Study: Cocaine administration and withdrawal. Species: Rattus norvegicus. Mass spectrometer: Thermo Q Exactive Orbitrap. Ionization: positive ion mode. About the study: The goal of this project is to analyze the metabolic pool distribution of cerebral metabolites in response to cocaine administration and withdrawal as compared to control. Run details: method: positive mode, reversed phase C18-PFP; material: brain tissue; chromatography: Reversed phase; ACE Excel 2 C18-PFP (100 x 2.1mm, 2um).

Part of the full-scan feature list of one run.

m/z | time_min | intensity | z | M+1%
537.0 | 1.97 | 7.3e4 | 1 | 33
528.4 | 1.97 | 5.9e4 | 1 | 43
211.4 | 1.97 | 4.0e4 | - | -
382.2 | 1.98 | 1.4e5 | - | -
209.2 | 1.98 | 9.2e4 | - | -
787.7 | 1.98 | 8.8e4 | - | -
212.1 | 1.98 | 8.7e4 | - | -
463.8 | 1.98 | 6.7e4 | - | -
343.1 | 1.98 | 6.3e4 | - | -
449.1 | 1.98 | 4.8e4 | 1 | 40
501.2 | 1.98 | 4.3e4 | 1 | 48
514.0 | 1.98 | 4.0e4 | - | -
226.2 | 1.98 | 3.9e4 | - | -
233.2 | 1.98 | 3.2e4 | - | -
649.3 | 1.98 | 3.1e4 | - | -
189.1 | 1.99 | 1.0e5 | - | -
263.9 | 1.99 | 6.5e4 | - | -
176.1 | 1.99 | 3.8e4 | - | -
281.2 | 1.99 | 3.7e4 | - | -
351.4 | 1.99 | 3.3e4 | - | -
219.2 | 2.00 | 4.8e4 | - | -
150.1 | 2.00 | 1.3e5 | - | -
246.2 | 2.00 | 5.4e4 | - | -
95.5 | 2.00 | 4.6e4 | - | -
234.1 | 2.00 | 4.0e4 | - | -
165.0 | 2.00 | 3.8e4 | - | -
445.5 | 2.00 | 3.4e4 | - | -
434.5 | 2.01 | 4.0e4 | - | -
532.3 | 2.01 | 3.7e4 | 1 | 54
524.7 | 2.01 | 3.2e4 | - | -
525.0 | 2.02 | 4.2e4 | - | -
260.1 | 2.02 | 3.8e4 | - | -
594.8 | 2.02 | 5.2e4 | - | -
336.3 | 2.02 | 3.8e4 | - | -
593.4 | 2.02 | 3.7e4 | - | -
451.6 | 2.03 | 9.5e4 | 1 | 20
242.1 | 2.03 | 8.8e4 | 1 | 13
601.6 | 2.03 | 8.5e4 | 1 | 37
492.1 | 2.03 | 5.0e4 | - | -
319.1 | 2.03 | 3.9e4 | - | -
361.4 | 2.03 | 3.9e4 | - | -
239.2 | 2.03 | 3.5e4 | - | -
321.5 | 2.03 | 3.2e4 | - | -
280.2 | 2.03 | 3.2e4 | - | -
382.1 | 2.05 | 1.3e5 | - | -
520.0 | 2.05 | 6.6e4 | 1 | 43
238.2 | 2.05 | 6.0e4 | - | -
381.5 | 2.05 | 4.8e4 | - | -
373.2 | 2.05 | 4.8e4 | - | -
536.9 | 2.05 | 3.6e4 | - | -
576.8 | 2.05 | 5.1e4 | 1 | 22
473.1 | 2.05 | 3.4e4 | - | -
357.4 | 2.06 | 1.3e5 | - | -
380.2 | 2.06 | 5.7e4 | - | -
184.1 | 2.06 | 4.2e4 | - | -
467.7 | 2.06 | 3.3e4 | 1 | 32
257.1 | 2.07 | 9.9e4 | 1 | 23
698.9 | 2.07 | 5.3e4 | - | -
432.1 | 2.07 | 3.5e4 | 1 | 45
180.1 | 2.07 | 1.0e5 | - | -
386.1 | 2.07 | 8.9e4 | 1 | 24
385.0 | 2.07 | 7.2e4 | - | -
409.8 | 2.07 | 6.4e4 | - | -
203.1 | 2.07 | 5.2e4 | - | -
428.0 | 2.07 | 5.1e4 | - | -
201.1 | 2.07 | 4.9e4 | - | -
341.4 | 2.07 | 4.3e4 | - | -
545.7 | 2.08 | 5.0e4 | - | -
263.9 | 2.08 | 4.2e4 | - | -
666.0 | 2.08 | 4.0e4 | 1 | 35
419.9 | 2.09 | 1.2e5 | 1 | 10
212.1 | 2.09 | 1.1e5 | - | -
229.0 | 2.09 | 9.4e4 | - | -
232.1 | 2.09 | 5.3e4 | - | -
231.1 | 2.09 | 4.4e4 | - | -
213.0 | 2.09 | 4.2e4 | - | -
233.2 | 2.09 | 4.0e4 | - | -
418.0 | 2.09 | 1.4e5 | - | -
420.3 | 2.09 | 1.1e5 | - | -
293.3 | 2.09 | 7.3e4 | 1 | 29
598.0 | 2.09 | 7.1e4 | 1 | 31
315.2 | 2.09 | 3.7e4 | - | -
290.3 | 2.09 | 3.2e4 | - | -
447.8 | 2.10 | 5.8e4 | 1 | 34
551.1 | 2.10 | 4.3e4 | 1 | 51
627.5 | 2.11 | 7.8e4 | 1 | 34
524.2 | 2.11 | 3.6e4 | 1 | 46
657.5 | 2.11 | 5.4e4 | 1 | 34
261.2 | 2.11 | 4.7e4 | - | -
329.5 | 2.11 | 4.0e4 | - | -
389.1 | 2.13 | 1.4e5 | 1 | 29
238.2 | 2.13 | 9.3e4 | - | -
509.8 | 2.13 | 7.0e4 | - | -
237.2 | 2.13 | 3.7e4 | - | -
679.4 | 2.13 | 3.4e4 | - | -
240.2 | 2.13 | 5.4e4 | - | -
257.0 | 2.13 | 5.1e4 | - | -
255.1 | 2.13 | 4.9e4 | - | -
471.1 | 2.13 | 3.3e4 | - | -
468.8 | 2.14 | 5.3e4 | - | -
937.2 | 2.14 | 4.1e4 | 1 | 50
645.7 | 2.14 | 3.2e4 | - | -
379.3 | 2.14 | 3.1e4 | - | -
357.9 | 2.15 | 1.4e5 | 1 | 24
295.2 | 2.15 | 3.8e4 | - | -
95.3 | 2.15 | 3.8e4 | - | -
306.3 | 2.15 | 3.8e4 | - | -
375.3 | 2.15 | 8.8e4 | - | -
380.5 | 2.15 | 4.1e4 | - | -
519.8 | 2.15 | 3.3e4 | - | -
393.2 | 2.16 | 4.5e4 | - | -
129.2 | 2.16 | 3.3e4 | - | -
227.2 | 2.17 | 1.4e5 | - | -
316.2 | 2.17 | 1.1e5 | 1 | 23
280.1 | 2.17 | 4.0e4 | - | -
351.5 | 2.17 | 3.7e4 | - | -
423.3 | 2.17 | 3.4e4 | - | -
202.0 | 2.17 | 4.8e4 | - | -
501.2 | 2.18 | 1.1e5 | 1 | 30
499.2 | 2.18 | 9.3e4 | 1 | 23
360.2 | 2.18 | 3.4e4 | - | -
416.1 | 2.19 | 1.2e5 | 1 | 30
260.1 | 2.19 | 3.7e4 | - | -
155.2 | 2.19 | 3.5e4 | - | -
277.1 | 2.19 | 3.1e4 | - | -
256.1 | 2.20 | 1.2e5 | - | -
304.2 | 2.20 | 3.3e4 | - | -
582.0 | 2.20 | 3.1e4 | 1 | 42
300.4 | 2.21 | 6.8e4 | - | -
599.4 | 2.21 | 4.1e4 | - | -
491.5 | 2.21 | 3.8e4 | - | -
377.8 | 2.21 | 3.2e4 | - | -
192.2 | 2.22 | 9.7e4 | - | -
213.0 | 2.22 | 8.7e4 | 1 | 19
194.2 | 2.22 | 5.5e4 | - | -
193.2 | 2.22 | 5.3e4 | - | -
436.0 | 2.22 | 4.5e4 | - | -
655.3 | 2.22 | 3.5e4 | - | -
403.0 | 2.23 | 4.2e4 | - | -
743.2 | 2.23 | 4.1e4 | 1 | 37
399.2 | 2.23 | 4.5e4 | - | -
819.8 | 2.23 | 4.3e4 | - | -
824.3 | 2.23 | 3.4e4 | 1 | 59
354.2 | 2.24 | 1.0e5 | - | -
430.9 | 2.24 | 1.0e5 | 1 | 37
819.0 | 2.24 | 4.8e4 | - | -
868.9 | 2.24 | 4.4e4 | - | -
871.1 | 2.24 | 4.1e4 | - | -
460.7 | 2.24 | 3.1e4 | - | -
869.7 | 2.24 | 5.9e4 | - | -
918.1 | 2.25 | 3.6e4 | - | -
95.9 | 2.26 | 1.3e5 | - | -
259.2 | 2.26 | 6.6e4 | - | -
164.1 | 2.26 | 4.7e4 | - | -
147.1 | 2.26 | 4.2e4 | - | -
457.5 | 2.27 | 1.2e5 | 1 | 24
456.4 | 2.27 | 6.5e4 | - | -
359.4 | 2.27 | 5.0e4 | - | -
553.4 | 2.27 | 4.7e4 | - | -
342.5 | 2.27 | 3.9e4 | - | -
452.6 | 2.28 | 3.1e4 | - | -
295.1 | 2.28 | 4.8e4 | - | -
510.4 | 2.28 | 4.3e4 | 1 | 44
494.8 | 2.29 | 8.9e4 | - | -
464.8 | 2.30 | 5.0e4 | - | -
225.1 | 2.30 | 4.9e4 | - | -
337.2 | 2.31 | 3.3e4 | - | -
229.2 | 2.31 | 3.3e4 | - | -
765.1 | 2.32 | 3.5e4 | - | -
481.7 | 2.32 | 9.6e4 | - | -
481.9 | 2.33 | 7.8e4 | - | -
448.2 | 2.33 | 3.3e4 | - | -
709.8 | 2.33 | 3.1e4 | - | -
221.3 | 2.34 | 1.2e5 | - | -
582.1 | 2.34 | 7.2e4 | - | -
162.1 | 2.34 | 5.7e4 | - | -
222.2 | 2.34 | 4.9e4 | - | -
875.8 | 2.34 | 4.6e4 | - | -
292.4 | 2.34 | 3.6e4 | - | -
300.4 | 2.35 | 8.6e4 | - | -
249.2 | 2.35 | 6.5e4 | - | -
364.2 | 2.35 | 4.7e4 | 1 | 37
582.8 | 2.35 | 4.4e4 | 1 | 55
657.1 | 2.35 | 3.2e4 | - | -
206.1 | 2.36 | 6.5e4 | - | -
281.2 | 2.36 | 5.9e4 | - | -
282.2 | 2.36 | 3.5e4 | - | -
460.1 | 2.36 | 5.5e4 | 1 | 35
274.0 | 2.37 | 7.0e4 | 1 | 22
639.3 | 2.37 | 4.7e4 | - | -
194.2 | 2.37 | 3.8e4 | - | -
306.3 | 2.38 | 8.8e4 | - | -
479.8 | 2.38 | 6.7e4 | - | -
295.1 | 2.38 | 3.8e4 | - | -
488.0 | 2.38 | 3.8e4 | - | -
176.1 | 2.39 | 4.8e4 | - | -
925.5 | 2.39 | 3.5e4 | - | -
137.2 | 2.39 | 4.7e4 | - | -
172.1 | 2.39 | 4.1e4 | - | -
510.4 | 2.39 | 3.2e4 | - | -
213.9 | 2.40 | 4.4e4 | - | -
426.3 | 2.40 | 4.3e4 | 1 | 45
397.8 | 2.40 | 3.6e4 | - | -
469.0 | 2.40 | 3.3e4 | - | -
675.4 | 2.40 | 3.3e4 | - | -
216.1 | 2.41 | 5.7e4 | - | -
144.3 | 2.41 | 4.9e4 | - | -
146.2 | 2.42 | 1.0e5 | - | -
199.1 | 2.42 | 8.7e4 | - | -
303.3 | 2.42 | 5.8e4 | - | -
292.3 | 2.42 | 4.5e4 | - | -
698.4 | 2.42 | 3.6e4 | - | -
607.0 | 2.42 | 3.2e4 | - | -
814.3 | 2.43 | 5.3e4 | 1 | 13
454.6 | 2.43 | 5.1e4 | - | -
686.3 | 2.43 | 3.1e4 | - | -
267.1 | 2.43 | 1.0e5 | 1 | 20
454.9 | 2.43 | 7.4e4 | 1 | 35
605.9 | 2.44 | 8.1e4 | - | -
523.2 | 2.44 | 4.2e4 | - | -
95.8 | 2.45 | 1.1e5 | - | -
87.2 | 2.45 | 6.2e4 | - | -
316.4 | 2.45 | 4.4e4 | - | -
413.0 | 2.45 | 1.2e5 | 1 | 22
371.1 | 2.45 | 4.6e4 | - | -
697.7 | 2.45 | 4.5e4 | - | -
976.6 | 2.45 | 4.3e4 | - | -
789.6 | 2.45 | 4.1e4 | 1 | 51
305.2 | 2.46 | 4.7e4 | - | -
543.0 | 2.46 | 4.4e4 | - | -
117.2 | 2.46 | 3.9e4 | - | -
669.8 | 2.46 | 3.9e4 | - | -
136.2 | 2.46 | 3.4e4 | - | -
600.7 | 2.46 | 3.2e4 | - | -
389.3 | 2.46 | 3.2e4 | - | -
240.9 | 2.47 | 1.3e5 | 1 | 20
206.1 | 2.47 | 1.2e5 | - | -
237.1 | 2.47 | 7.8e4 | 1 | 25
283.2 | 2.47 | 4.2e4 | - | -
813.0 | 2.47 | 9.6e4 | 1 | 75
605.5 | 2.47 | 3.4e4 | - | -
314.2 | 2.48 | 9.3e4 | - | -
651.1 | 2.48 | 6.5e4 | - | -
509.5 | 2.48 | 3.8e4 | - | -
207.2 | 2.49 | 9.3e4 | - | -
650.1 | 2.49 | 5.6e4 | - | -
576.7 | 2.49 | 3.9e4 | - | -
387.0 | 2.49 | 3.2e4 | - | -
642.9 | 2.49 | 3.1e4 | - | -
494.9 | 2.49 | 7.0e4 | 1 | 33
488.6 | 2.49 | 5.2e4 | - | -
426.0 | 2.49 | 4.5e4 | - | -
572.8 | 2.49 | 4.3e4 | - | -
719.1 | 2.49 | 3.4e4 | - | -
571.4 | 2.50 | 1.3e5 | 1 | 47
360.3 | 2.50 | 1.2e5 | - | -
761.5 | 2.50 | 8.4e4 | - | -
457.3 | 2.50 | 7.9e4 | 1 | 37
361.4 | 2.50 | 7.8e4 | - | -
820.0 | 2.50 | 4.0e4 | - | -
218.1 | 2.51 | 6.7e4 | - | -
370.3 | 2.51 | 3.5e4 | - | -
438.2 | 2.52 | 5.7e4 | - | -
307.2 | 2.52 | 4.2e4 | - | -
366.6 | 2.52 | 3.8e4 | - | -
480.9 | 2.53 | 1.1e5 | - | -
669.2 | 2.53 | 3.1e4 | - | -
469.5 | 2.53 | 3.9e4 | - | -
553.1 | 2.54 | 1.2e5 | - | -
348.2 | 2.54 | 5.1e4 | - | -
179.2 | 2.54 | 4.1e4 | - | -
295.3 | 2.55 | 4.3e4 | - | -
736.3 | 2.55 | 9.8e4 | 1 | 47
972.0 | 2.55 | 3.4e4 | - | -
598.3 | 2.56 | 1.4e5 | - | -
338.0 | 2.56 | 1.1e5 | - | -
300.1 | 2.56 | 8.3e4 | - | -
414.0 | 2.56 | 7.0e4 | - | -
362.2 | 2.56 | 4.4e4 | - | -
322.2 | 2.56 | 3.8e4 | - | -
804.6 | 2.56 | 3.5e4 | - | -
797.6 | 2.56 | 3.5e4 | - | -
475.3 | 2.56 | 3.5e4 | - | -
435.4 | 2.56 | 3.4e4 | - | -
361.2 | 2.57 | 1.1e5 | - | -
363.5 | 2.57 | 8.6e4 | - | -
447.9 | 2.57 | 7.6e4 | - | -
365.0 | 2.57 | 7.1e4 | - | -
440.0 | 2.57 | 6.6e4 | - | -
339.0 | 2.57 | 6.4e4 | - | -
557.6 | 2.57 | 6.2e4 | - | -
403.2 | 2.57 | 5.6e4 | - | -
448.7 | 2.57 | 5.2e4 | - | -
192.2 | 2.57 | 5.1e4 | - | -
446.0 | 2.57 | 5.0e4 | - | -
647.4 | 2.57 | 5.0e4 | - | -
357.3 | 2.57 | 4.6e4 | - | -
474.6 | 2.57 | 4.6e4 | - | -
398.3 | 2.57 | 3.9e4 | - | -
381.1 | 2.57 | 3.8e4 | - | -
286.1 | 2.57 | 3.3e4 | - | -
382.2 | 2.57 | 3.3e4 | - | -
389.2 | 2.57 | 3.3e4 | - | -
450.7 | 2.57 | 3.3e4 | - | -
285.0 | 2.57 | 3.1e4 | - | -
672.2 | 2.57 | 3.1e4 | - | -
596.4 | 2.57 | 1.2e5 | - | -
643.5 | 2.57 | 1.0e5 | - | -
648.4 | 2.57 | 7.4e4 | - | -
630.8 | 2.57 | 7.1e4 | - | -
671.5 | 2.57 | 6.8e4 | - | -
586.9 | 2.57 | 6.0e4 | - | -
447.1 | 2.57 | 5.8e4 | - | -
152.2 | 2.57 | 4.8e4 | - | -
796.2 | 2.57 | 4.6e4 | - | -
657.0 | 2.57 | 4.3e4 | - | -
556.7 | 2.57 | 3.7e4 | - | -
433.4 | 2.57 | 3.5e4 | - | -
658.0 | 2.57 | 3.3e4 | - | -
544.2 | 2.57 | 3.1e4 | - | -
574.8 | 2.58 | 1.2e5 | 1 | 59
573.0 | 2.58 | 1.1e5 | - | -
167.2 | 2.58 | 9.7e4 | - | -
552.2 | 2.58 | 9.0e4 | - | -
584.1 | 2.58 | 8.0e4 | - | -
576.9 | 2.58 | 7.8e4 | 1 | 54
653.2 | 2.58 | 6.2e4 | - | -
535.8 | 2.58 | 5.7e4 | - | -
585.0 | 2.58 | 5.1e4 | - | -
581.9 | 2.58 | 4.9e4 | - | -
588.0 | 2.58 | 4.7e4 | - | -
688.6 | 2.58 | 4.6e4 | - | -
386.0 | 2.58 | 4.2e4 | - | -
728.3 | 2.58 | 4.0e4 | - | -
785.8 | 2.58 | 3.8e4 | - | -
685.7 | 2.58 | 3.7e4 | - | -
579.1 | 2.58 | 3.6e4 | - | -
563.8 | 2.58 | 3.4e4 | - | -
456.4 | 2.58 | 3.3e4 | - | -
723.9 | 2.58 | 3.2e4 | - | -
558.1 | 2.58 | 3.1e4 | - | -
799.0 | 2.58 | 3.1e4 | - | -
675.3 | 2.58 | 3.1e4 | - | -
367.2 | 2.59 | 1.4e5 | - | -
390.2 | 2.59 | 1.3e5 | - | -
110.2 | 2.59 | 1.1e5 | - | -
590.0 | 2.59 | 9.5e4 | - | -
532.2 | 2.59 | 9.2e4 | 1 | 31
590.9 | 2.59 | 6.9e4 | - | -
602.6 | 2.59 | 5.6e4 | 1 | 47
274.0 | 2.59 | 5.6e4 | 1 | 27
245.1 | 2.59 | 5.4e4 | 1 | 24
622.8 | 2.59 | 5.3e4 | - | -
373.1 | 2.59 | 4.9e4 | - | -
601.3 | 2.59 | 4.9e4 | - | -
666.3 | 2.59 | 4.8e4 | - | -
444.1 | 2.59 | 4.8e4 | - | -
373.8 | 2.59 | 4.3e4 | - | -
506.3 | 2.59 | 3.5e4 | - | -
405.1 | 2.59 | 3.5e4 | - | -
703.2 | 2.59 | 3.5e4 | - | -
594.9 | 2.59 | 3.4e4 | - | -
593.0 | 2.60 | 1.3e5 | - | -
592.1 | 2.60 | 1.3e5 | - | -
606.0 | 2.60 | 1.1e5 | - | -
302.0 | 2.60 | 7.0e4 | - | -
316.0 | 2.60 | 6.6e4 | 1 | 34
319.3 | 2.60 | 6.1e4 | - | -
659.2 | 2.60 | 4.4e4 | - | -
757.9 | 2.60 | 4.1e4 | 1 | 51
609.3 | 2.60 | 4.1e4 | - | -
600.7 | 2.60 | 3.9e4 | - | -
601.8 | 2.60 | 3.9e4 | - | -
616.9 | 2.60 | 3.6e4 | - | -
683.9 | 2.60 | 3.2e4 | - | -
333.7 | 2.60 | 3.2e4 | - | -
95.5 | 2.60 | 5.0e4 | - | -
341.5 | 2.60 | 4.2e4 | - | -
611.9 | 2.60 | 4.0e4 | - | -
778.5 | 2.60 | 3.7e4 | - | -
384.2 | 2.60 | 3.5e4 | - | -
220.1 | 2.60 | 3.4e4 | - | -
701.7 | 2.60 | 3.2e4 | - | -
474.8 | 2.61 | 7.2e4 | - | -
712.9 | 2.61 | 6.5e4 | - | -
908.6 | 2.61 | 5.9e4 | - | -
854.2 | 2.61 | 5.8e4 | 1 | 61
790.9 | 2.61 | 5.6e4 | 1 | 49
541.9 | 2.61 | 5.2e4 | - | -
318.1 | 2.61 | 3.9e4 | - | -
571.3 | 2.61 | 3.1e4 | - | -
481.3 | 2.62 | 1.4e5 | - | -
217.1 | 2.62 | 1.1e5 | - | -
796.7 | 2.62 | 5.3e4 | - | -
291.2 | 2.62 | 5.0e4 | 1 | 31
401.1 | 2.62 | 4.9e4 | - | -
556.1 | 2.62 | 4.0e4 | - | -
568.5 | 2.62 | 3.6e4 | - | -
325.3 | 2.62 | 3.1e4 | - | -
393.2 | 2.62 | 7.9e4 | - | -
